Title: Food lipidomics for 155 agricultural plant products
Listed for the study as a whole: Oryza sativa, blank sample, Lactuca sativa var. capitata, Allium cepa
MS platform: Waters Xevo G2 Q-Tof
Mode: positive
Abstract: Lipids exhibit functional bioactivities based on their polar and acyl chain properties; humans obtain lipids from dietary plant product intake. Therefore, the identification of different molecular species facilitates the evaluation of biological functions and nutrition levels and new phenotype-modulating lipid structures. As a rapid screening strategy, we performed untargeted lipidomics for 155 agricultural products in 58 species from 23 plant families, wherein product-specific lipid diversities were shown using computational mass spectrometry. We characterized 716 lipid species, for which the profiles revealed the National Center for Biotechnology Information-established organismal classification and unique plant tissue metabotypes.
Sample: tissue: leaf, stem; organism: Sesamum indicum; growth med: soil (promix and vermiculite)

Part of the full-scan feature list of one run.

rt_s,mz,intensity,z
783,171.139,2.8e2,-
783,1056.571,3.0e2,-
784,170.128,4.0e2,-
784,144.981,3.5e2,-
785,169.134,3.9e2,-
785,190.955,1.1e3,-
785,118.086,3.1e2,-
786,187.130,3.1e2,-
786,170.132,3.4e2,-
787,142.123,3.1e2,-
787,144.981,3.0e2,-
788,171.150,5.4e2,-
789,147.932,7.7e2,-
789,186.036,4.8e2,-
791,149.929,5.9e2,-
791,188.959,5.5e2,-
791,170.130,7.3e2,-
792,171.152,4.2e2,-
792,186.043,2.9e2,-
793,149.932,7.9e2,-
793,147.931,7.8e2,-
793,190.956,6.6e2,-
793,111.086,3.3e2,-
794,171.145,5.1e2,-
794,146.979,3.0e2,-
794,144.976,5.1e2,-
794,170.132,5.2e2,-
796,170.129,7.3e2,-
798,169.131,2.9e2,-
798,147.935,4.2e2,-
800,188.952,4.2e2,-
801,170.129,4.6e2,-
802,171.147,5.9e2,-
802,173.086,3.7e2,-
802,190.957,7.6e2,-
804,190.951,2.7e2,-
805,147.932,7.9e2,-
805,170.129,3.4e2,-
806,114.090,3.4e2,-
806,149.931,7.4e2,-
806,146.982,6.6e2,-
808,190.961,4.5e2,-
808,146.980,8.9e2,-
809,188.957,6.6e2,-
810,170.129,6.8e2,-
812,155.976,3.0e2,-
813,171.150,6.6e2,-
813,149.931,5.9e2,-
813,111.090,4.2e2,-
815,196.994,3.1e2,-
815,169.133,3.1e2,-
815,144.982,1.5e3,-
816,190.958,8.1e2,-
816,188.954,5.0e2,-
817,188.962,4.4e2,-
817,149.929,7.7e2,-
817,144.983,1.3e3,-
818,149.932,7.1e2,-
819,171.150,7.0e2,-
819,147.929,4.7e2,-
820,190.960,4.5e2,-
820,147.932,7.2e2,-
820,170.125,5.0e2,-
820,169.130,3.3e2,-
821,146.981,6.8e2,-
822,171.146,4.8e2,-
822,170.132,3.6e2,-
823,149.932,7.8e2,-
824,190.958,6.3e2,-
824,171.156,5.4e2,-
826,183.146,3.9e2,-
826,129.103,3.4e2,-
827,171.151,5.7e2,-
827,170.130,5.3e2,-
828,147.928,4.2e2,-
828,146.985,5.7e2,-
829,188.963,3.7e2,-
830,287.975,3.1e2,-
830,128.107,2.7e2,-
830,170.132,3.5e2,-
831,190.958,4.4e2,-
831,188.958,6.4e2,-
832,147.930,1.0e3,-
832,103.957,2.8e2,-
834,149.928,5.8e2,-
834,171.150,5.0e2,-
835,146.978,5.2e2,-
835,171.154,4.6e2,-
836,139.038,3.7e2,-
836,149.928,9.1e2,-
837,149.932,6.7e2,-
837,171.138,4.6e2,-
837,158.152,3.0e2,-
838,170.131,3.6e2,-
838,190.959,4.9e2,-
839,103.955,3.1e2,-
841,129.102,3.5e2,-
841,111.087,3.3e2,-
842,169.133,4.0e2,-
842,251.186,3.0e2,-
842,188.958,6.0e2,-
843,190.955,5.3e2,-
845,146.976,2.9e2,-
845,170.130,4.6e2,-
845,190.962,5.6e2,-
846,149.929,6.3e2,-
847,188.959,7.3e2,-
849,149.931,7.2e2,-
849,147.932,8.0e2,-
850,131.107,5.2e2,-
850,197.002,3.9e2,-
851,188.959,6.7e2,-
851,111.087,2.7e2,-
853,114.092,2.9e2,-
854,146.980,3.9e2,-
854,144.985,8.3e2,-
854,147.929,8.0e2,-
854,170.130,4.6e2,-
855,146.977,3.8e2,-
855,169.132,2.7e2,-
858,144.982,8.6e2,-
859,190.957,8.1e2,-
860,171.149,6.0e2,-
862,188.959,6.4e2,-
862,170.129,5.7e2,-
865,170.133,4.4e2,-
866,190.964,4.9e2,-
866,171.145,8.3e2,-
866,199.166,2.7e2,-
869,168.116,2.9e2,-
